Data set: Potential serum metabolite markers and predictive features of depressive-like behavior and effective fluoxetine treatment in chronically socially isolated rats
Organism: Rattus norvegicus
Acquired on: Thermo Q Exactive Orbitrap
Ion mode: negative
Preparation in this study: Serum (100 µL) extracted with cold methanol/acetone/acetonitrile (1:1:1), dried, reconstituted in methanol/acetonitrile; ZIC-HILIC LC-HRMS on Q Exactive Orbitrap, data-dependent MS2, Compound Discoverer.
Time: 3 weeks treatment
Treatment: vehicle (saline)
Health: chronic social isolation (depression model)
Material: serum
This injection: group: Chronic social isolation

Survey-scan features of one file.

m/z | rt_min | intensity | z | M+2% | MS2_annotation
89.025 | 0.43 | 4.5e6 | 1 | - |
61.988 | 0.49 | 1.4e6 | - | - |
146.967 | 0.55 | 8.4e5 | - | - |
61.988 | 0.61 | 1.4e6 | - | - |
293.179 | 0.84 | 3.4e7 | 1 | - | C14H29O4S-
265.148 | 0.84 | 2.2e7 | 1 | 4 |
465.304 | 0.84 | 3.7e6 | - | - |
309.174 | 0.84 | 2.8e6 | - | - |
367.214 | 0.84 | 1.6e6 | 1 | - | C17H35O6S-
337.205 | 0.84 | 1.0e6 | - | - |
307.195 | 0.84 | 7.4e5 | - | - |
397.226 | 0.90 | 1.6e6 | - | - |
230.997 | 0.96 | 9.9e7 | - | - |
151.041 | 0.96 | 1.7e7 | - | - |
325.184 | 0.96 | 5.6e6 | - | - | C18H29O3S-
311.169 | 0.96 | 4.4e6 | - | - | C11-LAS, C17H28O3S [M-H]-
217.018 | 0.96 | 2.1e6 | - | - |
339.200 | 0.96 | 1.9e6 | - | - |
355.204 | 0.96 | 7.3e5 | - | - |
267.160 | 0.96 | 7.1e5 | - | - |
129.057 | 1.01 | 1.1e7 | - | - |
112.987 | 1.01 | 6.3e6 | - | - |
173.083 | 1.01 | 3.5e6 | - | - |
181.088 | 1.01 | 3.4e6 | 1 | - |
137.026 | 1.01 | 3.2e6 | - | - |
335.223 | 1.01 | 2.7e6 | - | - |
131.073 | 1.01 | 2.5e6 | - | - |
165.057 | 1.01 | 2.4e6 | - | - |
351.218 | 1.01 | 2.0e6 | 1 | - |
297.153 | 1.01 | 1.2e6 | - | - |
137.098 | 1.01 | 8.2e5 | - | - |
153.057 | 1.01 | 7.6e5 | - | - |
138.021 | 1.01 | 6.4e5 | - | - |
197.809 | 1.07 | 2.0e6 | - | - |
149.996 | 1.07 | 2.0e6 | 1 | - |
195.812 | 1.07 | 1.6e6 | - | - |
91.004 | 1.07 | 9.8e5 | - | - |
199.806 | 1.07 | 9.2e5 | - | - |
185.119 | 1.18 | 2.6e6 | 1 | - |
335.223 | 1.24 | 1.7e6 | - | - |
181.088 | 1.24 | 8.2e5 | - | - |
61.988 | 1.30 | 4.1e6 | - | - |
271.228 | 1.30 | 1.0e6 | - | - | C16H31O3-
137.026 | 1.36 | 6.1e6 | - | - |
131.073 | 1.36 | 3.0e6 | - | - |
187.098 | 1.36 | 2.7e6 | - | - |
229.145 | 1.36 | 2.3e6 | - | - |
103.041 | 1.36 | 1.4e6 | - | - |
179.109 | 1.36 | 7.5e5 | - | - |
201.114 | 1.36 | 7.4e5 | - | - |
129.057 | 1.42 | 1.5e7 | - | - |
117.057 | 1.42 | 4.6e6 | - | - |
145.052 | 1.42 | 3.1e6 | - | - |
165.057 | 1.42 | 2.2e6 | 1 | - |
104.044 | 1.42 | 9.9e5 | - | - |
154.052 | 1.42 | 9.8e5 | - | - |
279.163 | 1.47 | 1.2e7 | 1 | - |
265.148 | 1.47 | 7.0e6 | - | - |
161.046 | 1.47 | 1.2e6 | - | - |
367.215 | 1.47 | 8.4e5 | - | - |
230.997 | 1.53 | 8.7e8 | 1 | - |
151.041 | 1.53 | 1.5e8 | 1 | - |
178.052 | 1.53 | 1.1e8 | - | - |
201.023 | 1.53 | 8.2e7 | - | - |
121.067 | 1.53 | 2.7e6 | - | - |
79.957 | 1.53 | 1.2e6 | - | - |
159.067 | 1.53 | 1.1e6 | - | - |
149.996 | 1.53 | 1.0e6 | - | - |
89.025 | 1.58 | 1.1e9 | 1 | 1 |
112.987 | 1.58 | 3.9e7 | - | - |
187.043 | 1.58 | 2.7e6 | 1 | - |
118.905 | 1.58 | 1.7e6 | - | - |
116.908 | 1.58 | 1.5e6 | - | - |
71.014 | 1.58 | 1.2e6 | - | - |
189.077 | 1.58 | 1.1e6 | - | - |
120.902 | 1.58 | 7.9e5 | - | - |
311.168 | 1.58 | 6.7e5 | - | - |
156.068 | 1.58 | 6.3e5 | - | - |
131.036 | 1.63 | 1.0e7 | - | - |
147.067 | 1.63 | 6.2e6 | - | - |
343.085 | 1.63 | 3.9e6 | - | - |
115.041 | 1.63 | 3.9e6 | 1 | - |
87.046 | 1.63 | 3.7e6 | - | - |
87.009 | 1.63 | 2.6e6 | - | - |
175.062 | 1.63 | 2.3e6 | - | - |
160.041 | 1.63 | 2.0e6 | - | - |
89.029 | 1.63 | 1.5e6 | - | - |
329.027 | 1.63 | 1.4e6 | - | - |
204.067 | 1.69 | 1.6e6 | - | - |
89.003 | 1.69 | 6.1e5 | - | - |
133.052 | 1.74 | 1.2e7 | 1 | 1 |
225.044 | 1.74 | 7.7e5 | - | - |
160.063 | 1.74 | 6.9e5 | - | - |
218.104 | 1.80 | 2.3e7 | - | - |
129.021 | 1.80 | 3.7e6 | - | - |
389.091 | 1.80 | 5.9e5 | - | - |
91.029 | 1.85 | 1.8e6 | - | - |
61.988 | 1.85 | 1.7e6 | - | - |
188.094 | 1.85 | 9.7e5 | - | - |
321.044 | 1.91 | 1.5e6 | 1 | - |
304.078 | 1.96 | 8.1e5 | - | - |
117.021 | 2.02 | 6.5e7 | 1 | 1 |
89.025 | 2.07 | 1.4e8 | 1 | - |
235.046 | 2.07 | 9.4e5 | - | - |
61.988 | 2.07 | 6.7e5 | - | - |
73.030 | 2.18 | 7.9e6 | 1 | - |
75.009 | 2.18 | 1.3e6 | 1 | - |
103.041 | 2.18 | 1.3e6 | - | - |
178.881 | 2.18 | 7.2e5 | - | - |
89.025 | 2.23 | 1.8e8 | 1 | - |
116.037 | 2.23 | 2.1e6 | 1 | - |
157.902 | 2.23 | 6.2e5 | - | - |
211.029 | 2.29 | 1.0e7 | 1 | 4 |
298.979 | 2.34 | 3.7e6 | 1 | 34 |
242.997 | 2.34 | 2.1e6 | - | - | C9H7O6S-
181.052 | 2.40 | 5.0e6 | 1 | - |
87.009 | 2.45 | 3.9e6 | 1 | - |
217.018 | 2.45 | 1.3e6 | 1 | 5 |
217.053 | 2.45 | 7.2e5 | - | - |
75.009 | 2.45 | 6.6e5 | - | - |
188.003 | 2.51 | 4.5e6 | 1 | 4 |
133.052 | 2.51 | 1.4e6 | - | - |
146.047 | 2.51 | 6.9e5 | - | - |
253.018 | 2.51 | 6.6e5 | - | - | C11H9O5S-
160.063 | 2.56 | 2.3e6 | 1 | - |
233.013 | 2.62 | 1.4e6 | 1 | 4 | C8H9O6S-
607.422 | 2.62 | 1.3e6 | 1 | 8 |
204.982 | 2.68 | 8.6e5 | - | - | C6H5O6S-
273.073 | 2.68 | 8.4e5 | - | - |
263.044 | 2.68 | 7.7e5 | - | - |
579.390 | 2.73 | 4.3e6 | 1 | 8 | C33H55O8-
115.005 | 2.73 | 1.3e6 | 1 | - |
61.988 | 2.78 | 3.2e6 | - | - |
217.018 | 2.78 | 8.7e5 | - | - | C8H9O5S-
551.359 | 2.84 | 1.3e6 | 1 | 6 |
82.955 | 2.89 | 3.9e6 | - | - |
84.952 | 2.89 | 1.2e6 | - | - |
128.037 | 2.95 | 4.3e7 | 1 | 1 |
273.008 | 2.95 | 1.9e7 | 1 | 4 |
242.997 | 2.95 | 6.5e6 | 1 | 5 | C9H7O6S-
226.018 | 2.95 | 4.0e6 | 1 | 4 |
182.047 | 2.95 | 2.6e6 | 1 | - |
129.040 | 2.95 | 2.5e6 | 1 | 2 |
257.078 | 2.95 | 2.2e6 | 1 | 1 |
193.051 | 2.95 | 1.5e6 | 1 | - |
514.012 | 2.95 | 1.2e6 | 1 | - |
134.050 | 2.95 | 9.6e5 | - | - |
119.052 | 2.95 | 9.0e5 | 1 | - |
138.057 | 2.95 | 6.5e5 | 1 | - |
103.041 | 2.95 | 6.1e5 | - | - |
239.998 | 3.00 | 6.4e6 | 1 | 4 | C9H6NO5S-
160.045 | 3.00 | 2.1e6 | - | - |
160.041 | 3.00 | 1.8e6 | - | - |
161.047 | 3.00 | 1.2e6 | 1 | 53 |
215.104 | 3.00 | 1.2e6 | 1 | - | C9H16N2O4 [M-H]-
268.997 | 3.00 | 8.9e5 | 1 | - |
315.048 | 3.05 | 6.2e5 | 1 | - |
242.013 | 3.16 | 1.1e6 | 1 | - |
245.013 | 3.21 | 9.0e6 | 1 | 4 |
90.028 | 3.21 | 2.3e6 | - | - |
110.977 | 3.27 | 2.2e6 | - | - |
87.009 | 3.32 | 3.0e6 | - | - |
126.906 | 3.37 | 3.2e7 | - | - |
242.997 | 3.43 | 6.6e6 | 1 | - |
171.042 | 3.43 | 1.8e6 | - | - |
128.037 | 3.48 | 2.4e7 | 1 | - |
246.992 | 3.48 | 1.5e7 | 1 | 4 |
226.018 | 3.48 | 1.3e7 | 1 | 4 |
261.007 | 3.48 | 1.2e7 | 1 | 4 |
90.028 | 3.48 | 4.5e6 | - | - |
297.098 | 3.48 | 4.4e6 | 1 | - |
117.021 | 3.48 | 2.0e6 | 1 | - |
160.045 | 3.48 | 1.5e6 | - | - |
161.046 | 3.48 | 1.4e6 | - | - |
112.987 | 3.48 | 1.2e6 | - | - |
621.401 | 3.48 | 1.1e6 | 1 | - |
197.032 | 3.48 | 9.3e5 | - | - |
229.039 | 3.48 | 7.2e5 | - | - |
103.005 | 3.48 | 7.0e5 | - | - |
181.051 | 3.48 | 6.8e5 | - | - |
323.059 | 3.48 | 6.5e5 | - | - |
73.030 | 3.48 | 6.4e5 | - | - |
216.982 | 3.53 | 5.4e8 | 1 | 4 |
89.025 | 3.53 | 1.4e8 | 1 | - |
119.036 | 3.53 | 5.3e7 | 1 | 1 |
87.009 | 3.53 | 3.6e7 | 1 | 1 |
137.026 | 3.53 | 2.8e7 | 1 | 1 |
61.988 | 3.53 | 1.2e7 | - | - |
275.023 | 3.53 | 5.1e6 | 1 | 5 | Dihydro-ferulic acid sulfate, C10H12O7S [M-H]-
172.992 | 3.53 | 3.8e6 | 1 | 6 |
167.036 | 3.53 | 2.2e6 | - | - |
93.035 | 3.53 | 1.9e6 | - | - |
115.005 | 3.53 | 1.6e6 | - | - |
129.057 | 3.53 | 1.3e6 | 1 | - |
126.937 | 3.53 | 1.2e6 | - | - |
103.041 | 3.53 | 1.0e6 | - | - |
225.088 | 3.53 | 8.3e5 | - | - |
92.035 | 3.53 | 8.2e5 | - | - |
96.961 | 3.53 | 7.3e5 | - | - |
128.934 | 3.53 | 7.1e5 | - | - |
189.041 | 3.59 | 5.9e7 | 1 | 1 |
194.046 | 3.59 | 4.6e7 | 1 | 1 |
242.013 | 3.59 | 1.9e7 | 1 | 3 |
216.971 | 3.59 | 3.5e6 | - | - |
216.973 | 3.59 | 2.7e6 | - | - |
389.099 | 3.59 | 2.0e6 | - | - |
150.057 | 3.59 | 1.6e6 | - | - |
216.968 | 3.59 | 1.4e6 | - | - |
129.021 | 3.59 | 1.2e6 | - | - |
174.018 | 3.59 | 9.7e5 | - | - |
273.007 | 3.59 | 8.7e5 | - | - |
100.005 | 3.59 | 7.9e5 | - | - |
122.977 | 3.59 | 7.8e5 | - | - |
162.057 | 3.59 | 7.6e5 | 1 | 46 |
217.067 | 3.59 | 6.0e5 | - | - |
61.988 | 3.64 | 8.6e6 | - | - |
230.022 | 3.64 | 6.1e5 | - | - |
89.025 | 3.75 | 5.1e7 | - | - |
89.025 | 3.86 | 7.9e7 | - | - |
146.047 | 3.86 | 4.7e6 | 1 | 1 |
188.057 | 3.86 | 1.7e6 | 1 | 1 |
382.256 | 3.86 | 1.4e6 | - | - |
61.988 | 3.91 | 1.4e7 | - | - |
354.225 | 3.91 | 6.1e6 | - | - |
187.043 | 3.91 | 2.1e6 | 1 | - |
247.063 | 3.97 | 9.7e5 | 1 | 2 |
89.025 | 4.02 | 4.4e7 | - | - |
61.988 | 4.02 | 2.4e7 | 1 | 1 |
217.053 | 4.02 | 9.2e5 | - | - |
146.967 | 4.02 | 9.1e5 | - | - |
61.988 | 4.07 | 2.7e7 | 1 | 1 |
239.997 | 4.07 | 7.8e5 | 1 | 3 |
258.992 | 4.24 | 2.3e6 | 1 | 4 |
119.036 | 4.34 | 2.6e6 | - | - |
498.289 | 4.34 | 2.2e6 | 1 | 3 |
87.009 | 4.40 | 2.1e6 | - | - |
216.982 | 4.46 | 3.2e6 | 1 | 4 |
147.031 | 4.46 | 1.3e6 | 1 | 1 | C5H7O5-
327.072 | 4.51 | 1.8e6 | 1 | 2 |
89.025 | 4.57 | 3.8e7 | - | - |
540.081 | 4.57 | 9.8e5 | 1 | - |
212.003 | 4.62 | 3.2e7 | 1 | 4 |
231.992 | 4.68 | 2.1e6 | 1 | 4 | C7H6NO6S-
425.012 | 4.68 | 1.5e6 | 1 | 8 |
672.075 | 4.68 | 8.9e5 | 1 | 15 |
89.025 | 4.79 | 3.3e7 | - | - |
174.042 | 4.95 | 1.2e6 | 1 | 1 |
254.982 | 5.06 | 2.3e7 | 1 | 5 | C6H7O9S-
230.997 | 5.06 | 6.6e5 | 1 | 4 |
281.054 | 5.17 | 1.3e6 | 1 | 32 |
90.028 | 5.17 | 1.2e6 | - | - |
245.078 | 5.17 | 1.1e6 | 1 | 1 |
291.083 | 5.17 | 8.8e5 | 1 | - |
187.073 | 5.23 | 2.2e6 | 1 | 1 |
87.009 | 5.28 | 2.5e6 | - | - |
87.009 | 5.39 | 2.2e6 | - | - |
227.998 | 5.45 | 7.8e5 | 1 | 5 |
279.039 | 5.50 | 6.6e6 | 1 | 30 |
306.058 | 5.50 | 2.2e6 | 1 | 2 |
419.094 | 5.50 | 6.1e5 | 1 | 4 |
243.062 | 5.56 | 9.7e6 | 1 | 1 |
289.068 | 5.56 | 4.7e6 | 1 | 2 |
222.992 | 5.56 | 3.6e6 | 1 | 5 | C6H7O7S-
333.094 | 5.56 | 1.3e6 | 1 | 2 |
467.061 | 5.56 | 9.0e5 | 1 | 3 |
484.067 | 5.62 | 9.4e5 | 1 | - |
160.041 | 5.62 | 6.9e5 | - | - |
239.998 | 5.67 | 7.3e6 | 1 | 4 |
514.284 | 5.78 | 7.6e5 | 1 | 3 |
326.124 | 5.84 | 7.1e5 | 1 | - |
105.021 | 5.89 | 2.3e6 | - | - |
145.078 | 5.95 | 1.1e6 | 1 | - |
512.268 | 5.95 | 1.0e6 | 1 | - | C26H42NO7S-
112.987 | 6.00 | 6.4e5 | - | - |
217.083 | 6.06 | 2.6e6 | 1 | 1 |
292.140 | 6.11 | 2.3e6 | 1 | 2 |
234.008 | 6.11 | 8.6e5 | 1 | 4 |
89.025 | 6.17 | 4.1e7 | 1 | - |
355.136 | 6.17 | 6.2e5 | 1 | 2 |
232.976 | 6.27 | 1.9e6 | 1 | 3 |
112.987 | 6.33 | 6.3e5 | - | - |
188.987 | 6.38 | 1.4e6 | 1 | - | C6H5O5S-
149.047 | 6.44 | 1.0e6 | 1 | - |
514.284 | 6.49 | 1.7e6 | 1 | 3 |
417.119 | 6.55 | 3.9e6 | 1 | 4 | C21H21O9-
87.009 | 6.60 | 3.8e6 | - | - |
91.004 | 6.60 | 6.9e5 | - | - |
89.025 | 6.66 | 4.7e7 | 1 | - |
209.067 | 6.66 | 2.2e7 | 1 | 1 |
199.039 | 6.66 | 1.2e7 | 1 | 31 |
175.026 | 6.66 | 7.8e6 | 1 | 1 |
61.988 | 6.66 | 4.2e6 | - | - |
105.020 | 6.66 | 4.0e6 | 1 | 1 |
253.093 | 6.66 | 1.7e6 | 1 | - |
226.057 | 6.66 | 1.5e6 | 1 | 1 |
112.987 | 6.66 | 8.5e5 | - | - |
119.036 | 6.66 | 6.5e5 | - | - |
216.099 | 6.71 | 7.4e5 | 1 | - | C8H15N3O4 [M-H]-
61.988 | 6.77 | 3.5e6 | - | - |
87.009 | 6.77 | 3.3e6 | - | - |
91.004 | 6.82 | 6.5e5 | - | - |
750.545 | 6.88 | 8.3e5 | 1 | 12 |
748.529 | 6.88 | 7.3e5 | 1 | - |
514.284 | 6.93 | 3.0e6 | 1 | 3 |
885.550 | 6.99 | 1.8e6 | 1 | 14 |
91.004 | 6.99 | 6.8e5 | - | - |
766.540 | 6.99 | 6.1e5 | 1 | 13 |
857.519 | 7.05 | 8.5e5 | 1 | - |
240.019 | 7.10 | 1.2e6 | 1 | - |
89.025 | 7.21 | 3.9e7 | 1 | - |
833.519 | 7.21 | 8.5e5 | 1 | 18 |
91.004 | 7.27 | 8.2e5 | - | - |
258.008 | 7.27 | 8.0e5 | 1 | - |
89.025 | 7.32 | 4.6e7 | 1 | - |
87.009 | 7.32 | 2.0e6 | - | - |
112.987 | 7.32 | 1.1e6 | 1 | - |
166.019 | 7.48 | 6.4e6 | 1 | 5 |
205.979 | 7.48 | 1.1e6 | 2 | - |
90.028 | 7.54 | 1.5e6 | - | - |
457.236 | 7.60 | 1.5e6 | 1 | 4 |
331.655 | 7.60 | 8.5e5 | - | - |
329.657 | 7.60 | 8.3e5 | - | - |
92.035 | 7.60 | 6.2e5 | - | - |
375.605 | 7.65 | 3.7e6 | - | - |
373.607 | 7.65 | 2.6e6 | 1 | - |
377.603 | 7.65 | 2.4e6 | - | - |
230.988 | 7.65 | 1.2e6 | 1 | 110 |
433.236 | 7.65 | 7.4e5 | 1 | - | C21H39O7P [M-H]-
197.067 | 7.65 | 6.2e5 | 1 | - |
537.162 | 7.65 | 6.0e5 | 1 | 104 |
80.917 | 7.76 | 4.7e7 | - | - |
78.919 | 7.76 | 4.5e7 | - | - |
294.689 | 7.76 | 5.1e6 | 1 | 97 |
177.870 | 7.76 | 4.5e6 | - | - |
160.844 | 7.76 | 4.0e6 | - | - |
179.868 | 7.76 | 2.3e6 | - | - |
175.872 | 7.76 | 2.2e6 | - | - |
162.842 | 7.76 | 2.0e6 | - | - |
158.846 | 7.76 | 2.0e6 | - | - |
298.684 | 7.76 | 1.9e6 | 1 | 16 |
292.691 | 7.76 | 1.6e6 | 1 | - |
276.820 | 7.76 | 1.6e6 | - | - |
274.822 | 7.76 | 1.6e6 | - | - |
373.773 | 7.76 | 1.2e6 | - | - |
371.775 | 7.76 | 8.2e5 | - | - |
375.771 | 7.76 | 7.5e5 | - | - |
222.765 | 7.76 | 7.0e5 | - | - |
300.009 | 7.76 | 6.4e5 | 1 | 106 |
91.004 | 7.81 | 8.0e5 | - | - |
89.025 | 7.87 | 5.6e7 | 1 | - |
460.283 | 7.87 | 2.0e6 | 1 | - |
207.052 | 7.87 | 7.9e5 | 1 | - | C7H11O7-
197.067 | 7.87 | 6.7e5 | - | - |
151.062 | 7.87 | 6.5e5 | - | - |
436.283 | 7.92 | 4.4e6 | - | - | C21H43NO6P-
283.068 | 7.92 | 1.7e6 | - | - |
149.996 | 7.92 | 8.3e5 | - | - |
92.035 | 7.92 | 7.1e5 | - | - |
152.003 | 7.92 | 6.7e5 | - | - |
124.993 | 7.98 | 1.9e7 | 1 | 5 |
500.278 | 7.98 | 5.2e6 | 1 | - |
480.310 | 8.03 | 1.3e7 | 1 | 4 |
243.062 | 8.03 | 8.6e6 | 1 | - | C9H12N2O6 [M-H]-
476.278 | 8.03 | 6.3e6 | 1 | - | LPE 18:2, C23H44NO7P [M-H]-
478.294 | 8.03 | 4.3e6 | 1 | - |
346.081 | 8.03 | 1.4e6 | - | - |
619.289 | 8.03 | 1.1e6 | 1 | - |
91.004 | 8.03 | 9.7e5 | - | - |
153.032 | 8.03 | 7.9e5 | - | - |
466.294 | 8.03 | 7.6e5 | - | - | LPE 17:0, C22H46NO7P [M-H]-
266.088 | 8.03 | 6.4e5 | 1 | - |
256.059 | 8.03 | 6.4e5 | - | - |
283.078 | 8.03 | 6.3e5 | - | - |
452.279 | 8.09 | 8.7e6 | 1 | 4 | LPE 16:0, C21H44NO7P [M-H]-
599.320 | 8.09 | 3.6e6 | 1 | 6 |
336.072 | 8.09 | 2.0e6 | 1 | - | C15H14NO8-
61.988 | 8.15 | 7.9e5 | - | - |
571.289 | 8.15 | 7.6e5 | 1 | - | LPI 16:0, C25H49O12P [M-H]-
464.314 | 8.15 | 7.2e5 | 1 | - |
826.562 | 8.26 | 3.7e6 | 1 | - |
854.592 | 8.26 | 1.8e6 | 1 | 16 | PC 38:4, C46H84NO8P [M+HCOO]-
852.576 | 8.26 | 7.0e5 | 1 | - |
830.592 | 8.32 | 1.7e6 | 1 | 15 | PC 36:2, C44H84NO8P [M+HCOO]-
91.004 | 8.32 | 8.2e5 | - | - |
286.104 | 8.32 | 8.1e5 | - | - |
802.562 | 8.37 | 7.4e6 | 1 | 19 | PC 34:2, C42H80NO8P [M+HCOO]-
194.104 | 8.43 | 1.0e7 | 1 | - |
164.073 | 8.43 | 1.0e7 | 1 | - |
174.100 | 8.43 | 1.4e6 | - | - |
544.268 | 8.43 | 1.3e6 | 1 | 5 | C26H43NO9P-
818.556 | 8.48 | 2.0e6 | 1 | 14 |
778.561 | 8.48 | 1.3e6 | 1 | 11 |
344.135 | 8.48 | 6.1e5 | - | - |
269.088 | 8.54 | 1.3e6 | 1 | - |
91.004 | 8.54 | 1.2e6 | 1 | - |
313.056 | 8.54 | 6.9e5 | 1 | - |
103.041 | 8.54 | 6.7e5 | - | - |
89.025 | 8.59 | 5.6e7 | - | - |
179.057 | 8.59 | 6.4e6 | 1 | - |
215.033 | 8.59 | 5.5e6 | 1 | 32 |
